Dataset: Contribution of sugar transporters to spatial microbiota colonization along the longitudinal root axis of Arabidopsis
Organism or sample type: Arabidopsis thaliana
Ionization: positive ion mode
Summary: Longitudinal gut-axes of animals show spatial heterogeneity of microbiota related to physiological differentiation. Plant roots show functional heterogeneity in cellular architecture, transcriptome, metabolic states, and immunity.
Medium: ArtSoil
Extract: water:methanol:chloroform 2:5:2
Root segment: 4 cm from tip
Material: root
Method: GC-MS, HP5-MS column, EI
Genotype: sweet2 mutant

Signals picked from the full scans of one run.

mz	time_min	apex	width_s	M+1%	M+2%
106.0	8.83	3.1e3	2	-	-
98.1	8.84	1.7e3	3	-	-
173.0	8.86	4.0e3	2	19	-
129.0	8.86	4.0e3	2	-	-
158.1	8.86	8.7e3	1	-	-
159.1	8.86	1.9e3	2	-	-
117.0	8.87	3.5e3	3	-	-
146.0	8.87	2.1e3	1	-	-
218.1	8.87	1.9e3	2	-	-
219.0	8.87	1.8e3	2	-	-
100.0	8.87	2.4e3	2	-	-
183.0	8.89	1.7e3	2	-	-
142.1	8.91	3.7e3	2	-	-
340.9	8.93	2.5e3	2	38	29
429.0	8.93	1.3e3	2	-	-
160.1	8.93	3.1e3	1	14	-
156.1	8.93	2.7e3	2	-	-
154.1	8.93	1.1e3	2	-	-
99.1	8.94	3.7e3	2	-	-
84.1	8.94	4.4e3	2	-	-
141.1	8.94	2.5e3	2	-	-
155.1	8.94	1.7e3	2	-	-
173.0	8.94	1.2e3	1	-	-
185.0	8.99	1.3e3	2	-	-
203.0	9.00	1.5e3	1	-	-
117.0	9.00	6.5e3	2	-	-
118.0	9.00	1.8e3	2	-	-
201.0	9.00	1.1e3	2	-	-
112.0	9.00	3.4e3	2	-	-
256.0	9.00	2.9e3	1	19	-
162.0	9.01	2.3e3	1	-	-
199.0	9.01	1.1e3	4	-	-
175.1	9.02	5.7e3	2	-	-
100.0	9.02	2.0e3	2	-	-
276.0	9.02	1.5e3	1	29	-
86.0	9.02	3.6e3	2	-	-
176.0	9.02	1.9e3	2	-	-
133.0	9.03	6.5e3	2	-	-
173.0	9.03	4.6e3	2	-	-
172.0	9.03	7.7e3	1	-	-
129.0	9.03	5.3e3	2	-	-
218.1	9.03	2.5e3	1	-	-
262.0	9.03	1.9e3	1	29	-
145.0	9.03	1.5e3	2	-	-
128.0	9.03	1.4e3	3	-	-
116.0	9.04	3.3e3	1	-	-
61.0	9.04	2.6e3	2	-	-
143.0	9.04	1.3e3	3	-	-
150.9	9.04	1.0e3	2	-	-
183.0	9.04	4.3e3	2	-	-
156.0	9.05	2.2e3	2	-	-
111.0	9.05	2.0e3	2	-	-
109.0	9.05	1.8e3	2	-	-
217.0	9.05	1.2e3	2	-	-
68.0	9.05	1.1e3	2	-	-
110.0	9.07	2.2e3	3	-	-
98.0	9.08	2.2e3	2	-	-
326.0	9.09	4.6e3	2	-	-
327.0	9.09	3.9e3	1	-	-
345.0	9.09	1.8e3	1	-	-
191.0	9.09	1.6e3	2	-	-
266.9	9.09	1.4e3	2	-	-
207.9	9.09	1.2e3	2	-	-
250.9	9.09	1.2e3	2	-	-
192.9	9.09	1.1e3	2	-	-
310.9	9.10	1.4e3	2	30	-
162.9	9.10	1.1e3	1	-	-
328.0	9.10	1.7e3	2	-	-
144.0	9.11	3.7e3	1	-	-
274.0	9.11	1.2e3	1	-	-
178.9	9.11	1.2e3	2	-	-
101.0	9.11	3.2e3	2	-	-
240.0	9.11	2.1e3	1	-	-
111.0	9.13	1.6e3	3	-	-
70.1	9.14	6.0e3	2	-	-
169.1	9.14	2.5e3	2	-	-
113.1	9.14	7.4e3	2	11	-
99.1	9.14	5.6e3	2	-	-
84.1	9.14	5.6e3	2	-	-
155.1	9.14	3.5e3	2	-	-
83.1	9.14	2.9e3	2	-	-
112.1	9.14	2.0e3	2	-	-
203.0	9.14	2.0e3	1	-	-
141.0	9.14	1.4e3	2	-	-
201.0	9.14	1.3e3	2	-	-
68.0	9.14	1.0e3	2	-	-
254.1	9.14	7.3e3	2	30	13
239.1	9.14	3.1e3	1	-	-
185.0	9.14	1.3e3	2	-	-
82.0	9.14	1.2e3	2	-	-
150.9	9.15	1.4e3	2	-	-
136.0	9.15	1.1e3	2	-	-
180.0	9.16	1.8e3	2	-	-
261.0	9.17	1.6e3	1	-	-
217.0	9.17	1.3e3	2	21	-
140.0	9.17	1.2e3	4	-	-
341.0	9.21	1.1e3	2	-	-
183.0	9.22	3.4e3	2	-	-
221.0	9.22	1.8e3	2	-	-
222.0	9.22	1.4e3	2	-	-
198.0	9.23	1.4e3	2	-	-
71.1	9.24	7.6e3	2	-	-
85.1	9.24	5.3e3	3	-	-
129.0	9.26	2.0e3	2	-	-
116.0	9.26	6.7e3	1	-	-
144.0	9.26	3.3e3	2	-	-
179.0	9.27	4.0e3	1	18	10
343.0	9.27	1.5e3	1	-	-
169.1	9.27	1.1e3	4	-	-
227.0	9.27	6.1e3	2	17	-
100.0	9.27	2.8e3	2	-	-
202.0	9.27	1.3e3	2	-	-
102.0	9.28	4.2e3	1	-	-
103.0	9.29	7.1e3	2	15	-
133.0	9.29	6.1e3	2	-	-
205.1	9.29	5.6e3	1	18	-
307.1	9.29	2.5e3	2	33	15
217.0	9.29	1.3e3	2	-	-
183.0	9.29	1.8e3	2	-	-
118.0	9.29	1.5e3	5	-	-
117.0	9.29	6.6e3	2	-	-
119.0	9.29	1.9e3	2	-	-
243.0	9.29	1.0e3	2	-	-
101.0	9.29	4.5e3	2	-	-
429.0	9.30	1.2e3	1	-	-
341.0	9.31	2.2e3	1	30	-
222.0	9.31	2.1e3	1	22	-
94.9	9.31	1.6e3	2	-	-
89.0	9.31	1.2e3	3	-	-
141.1	9.32	1.3e3	2	-	-
285.1	9.33	5.1e3	1	21	11
174.0	9.33	2.8e3	1	-	-
86.0	9.33	2.5e3	2	-	-
135.0	9.33	1.4e3	2	-	-
227.0	9.33	1.2e3	2	-	-
113.0	9.35	2.4e3	2	-	-
241.1	9.35	5.8e3	1	23	13
99.0	9.35	4.2e3	1	-	-
255.1	9.35	3.8e3	1	-	-
256.1	9.36	3.0e3	1	-	-
146.0	9.36	1.6e3	1	-	-
143.0	9.38	2.7e3	2	-	-
341.0	9.39	1.4e3	1	-	-
312.0	9.40	1.1e3	1	30	-
129.0	9.41	2.7e3	2	-	-
170.0	9.42	1.9e3	2	-	-
81.0	9.42	1.6e3	2	-	-
191.0	9.42	1.8e3	2	-	-
103.0	9.42	4.7e3	2	-	-
171.0	9.42	1.8e3	3	-	-
205.0	9.42	1.4e3	1	-	-
193.0	9.44	1.1e3	2	-	-
282.0	9.45	1.8e3	2	-	-
281.0	9.46	5.2e3	2	-	-
355.1	9.46	4.5e3	2	-	-
266.9	9.46	4.1e3	2	-	-
443.1	9.46	3.1e3	2	-	-
356.0	9.46	2.3e3	1	-	-
444.1	9.46	1.7e3	2	-	-
283.0	9.46	1.4e3	1	-	-
269.0	9.46	1.3e3	2	-	-
105.9	9.46	1.2e3	39	-	-
268.0	9.46	1.5e3	2	-	-
217.0	9.46	1.4e3	2	-	-
357.0	9.46	1.2e3	1	-	-
279.0	9.46	1.2e3	1	-	-
225.0	9.48	1.6e3	2	25	-
156.0	9.50	1.1e3	2	-	-
143.0	9.51	2.2e3	2	-	-
61.0	9.51	1.9e3	2	-	-
187.1	9.51	2.9e3	1	15	-
105.0	9.51	1.9e3	3	-	-
101.0	9.51	1.9e3	3	-	-
67.0	9.51	7.4e3	2	-	-
157.1	9.51	7.3e3	1	13	26
81.0	9.51	7.1e3	2	-	-
86.0	9.51	4.2e3	2	-	-
171.1	9.51	2.9e3	2	-	-
153.1	9.51	2.4e3	1	-	-
141.1	9.51	2.4e3	1	-	-
139.1	9.51	1.6e3	1	-	-
172.1	9.51	1.2e3	1	-	-
185.0	9.52	1.4e3	2	-	-
169.0	9.52	1.3e3	2	-	-
155.1	9.52	1.7e3	2	-	-
154.1	9.52	1.2e3	2	-	-
240.0	9.53	1.2e3	1	-	-
241.0	9.55	5.2e3	1	18	14
256.0	9.55	1.2e3	2	-	-
192.9	9.55	1.1e3	1	-	-
293.0	9.57	1.2e3	1	-	-
91.0	9.60	5.0e3	2	-	-
65.0	9.60	1.7e3	2	-	-
209.0	9.60	1.2e3	3	-	-
117.0	9.60	4.5e3	2	-	-
208.0	9.60	3.8e3	2	-	-
101.0	9.60	3.0e3	2	-	-
174.0	9.60	1.8e3	2	-	-
207.0	9.60	6.8e3	2	-	-
306.1	9.60	6.5e3	1	35	19
